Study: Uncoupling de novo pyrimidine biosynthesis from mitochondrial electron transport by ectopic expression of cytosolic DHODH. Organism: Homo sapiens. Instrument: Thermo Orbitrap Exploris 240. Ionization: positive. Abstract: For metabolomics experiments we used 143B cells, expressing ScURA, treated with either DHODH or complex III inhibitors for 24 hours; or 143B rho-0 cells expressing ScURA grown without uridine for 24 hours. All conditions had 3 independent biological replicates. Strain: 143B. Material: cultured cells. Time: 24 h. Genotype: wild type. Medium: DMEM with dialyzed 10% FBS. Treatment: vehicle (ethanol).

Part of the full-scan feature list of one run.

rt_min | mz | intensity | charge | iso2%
9.80 | 819.450 | 1.1e5 | - | -
9.82 | 857.771 | 1.1e5 | - | -
9.82 | 659.980 | 9.5e4 | - | -
9.82 | 775.139 | 9.0e4 | - | -
9.82 | 777.496 | 8.9e4 | - | -
9.83 | 714.476 | 6.0e5 | - | -
9.83 | 203.150 | 4.7e5 | 1 | -
9.83 | 715.145 | 1.7e5 | - | -
9.83 | 819.149 | 1.7e5 | - | -
9.83 | 659.749 | 1.5e5 | - | -
9.83 | 188.116 | 1.4e5 | - | -
9.83 | 375.224 | 9.8e4 | - | -
9.83 | 710.508 | 7.2e4 | - | -
9.85 | 714.560 | 8.3e5 | - | -
9.85 | 263.088 | 5.4e5 | 1 | -
9.85 | 245.077 | 2.0e5 | - | -
9.85 | 819.249 | 1.9e5 | - | -
9.85 | 723.932 | 1.4e5 | - | -
9.85 | 285.069 | 1.2e5 | - | -
9.86 | 212.099 | 2.3e5 | - | -
9.86 | 744.954 | 2.3e5 | - | -
9.86 | 775.498 | 1.9e5 | - | -
9.86 | 857.270 | 1.6e5 | - | -
9.86 | 834.998 | 1.6e5 | - | -
9.86 | 780.066 | 1.4e5 | - | -
9.88 | 249.072 | 9.1e5 | - | -
9.88 | 714.811 | 8.5e5 | - | -
9.88 | 779.793 | 3.9e5 | - | -
9.88 | 779.246 | 2.1e5 | - | -
9.88 | 271.054 | 2.0e5 | - | -
9.88 | 882.950 | 7.9e4 | - | -
9.89 | 714.894 | 7.6e5 | - | -
9.89 | 779.520 | 6.0e5 | - | -
9.89 | 714.978 | 5.5e5 | - | -
9.89 | 779.429 | 5.0e5 | - | -
9.89 | 744.590 | 3.5e5 | - | -
9.89 | 779.337 | 3.0e5 | - | -
9.89 | 857.371 | 2.2e5 | - | -
9.89 | 744.498 | 2.2e5 | - | -
9.89 | 745.045 | 1.9e5 | - | -
9.89 | 659.903 | 1.7e5 | - | -
9.89 | 857.170 | 1.2e5 | - | -
9.89 | 233.655 | 9.7e4 | - | -
9.89 | 659.594 | 8.3e4 | - | -
9.89 | 620.900 | 8.0e4 | - | -
9.89 | 882.878 | 7.9e4 | - | -
9.91 | 714.727 | 1.3e6 | - | -
9.91 | 714.644 | 1.1e6 | - | -
9.91 | 779.611 | 5.8e5 | - | -
9.91 | 779.702 | 5.0e5 | - | -
9.91 | 659.826 | 1.5e5 | - | -
9.91 | 604.922 | 1.3e5 | - | -
9.91 | 788.945 | 1.0e5 | - | -
9.93 | 528.940 | 3.4e5 | - | -
9.93 | 744.863 | 3.0e5 | - | -
9.93 | 506.946 | 2.9e5 | 1 | -
9.93 | 779.884 | 2.6e5 | - | -
9.93 | 524.956 | 1.6e5 | - | -
9.93 | 818.848 | 1.4e5 | - | -
9.93 | 97.028 | 1.4e5 | - | -
9.93 | 563.950 | 1.4e5 | - | -
9.93 | 775.714 | 1.3e5 | - | -
9.93 | 682.923 | 1.0e5 | - | -
9.93 | 364.203 | 9.2e4 | - | -
9.93 | 250.075 | 7.8e4 | - | -
9.94 | 714.393 | 3.1e5 | - | -
9.94 | 715.061 | 2.8e5 | - | -
9.94 | 819.048 | 2.5e5 | - | -
9.94 | 857.672 | 2.4e5 | - | -
9.94 | 523.972 | 2.0e5 | - | -
9.94 | 250.038 | 1.8e5 | - | -
9.94 | 530.034 | 1.4e5 | - | -
9.94 | 212.102 | 1.1e5 | - | -
9.94 | 745.227 | 1.1e5 | - | -
9.94 | 705.474 | 9.7e4 | - | -
9.94 | 213.095 | 9.3e4 | - | -
9.94 | 782.985 | 8.4e4 | - | -
9.94 | 626.906 | 8.4e4 | - | -
9.96 | 277.032 | 3.3e5 | - | -
9.96 | 775.283 | 2.2e5 | - | -
9.96 | 744.407 | 1.6e5 | - | -
9.96 | 777.264 | 1.4e5 | - | -
9.96 | 659.671 | 1.1e5 | - | -
9.96 | 706.226 | 8.7e4 | - | -
9.96 | 522.933 | 8.3e4 | - | -
9.97 | 259.021 | 9.9e5 | 1 | -
9.97 | 299.014 | 3.9e5 | - | -
9.97 | 775.355 | 2.4e5 | - | -
9.97 | 547.972 | 1.9e5 | 1 | -
9.97 | 775.212 | 1.8e5 | - | -
9.97 | 660.941 | 1.6e5 | - | -
9.97 | 835.074 | 1.4e5 | - | -
9.97 | 322.090 | 1.0e5 | - | -
9.97 | 621.938 | 1.0e5 | - | -
9.97 | 294.059 | 1.0e5 | - | -
9.97 | 137.983 | 7.7e4 | - | -
9.99 | 775.426 | 2.3e5 | - | -
9.99 | 306.076 | 8.3e4 | - | -
10.00 | 779.975 | 2.1e5 | - | -
10.00 | 142.939 | 1.9e5 | - | -
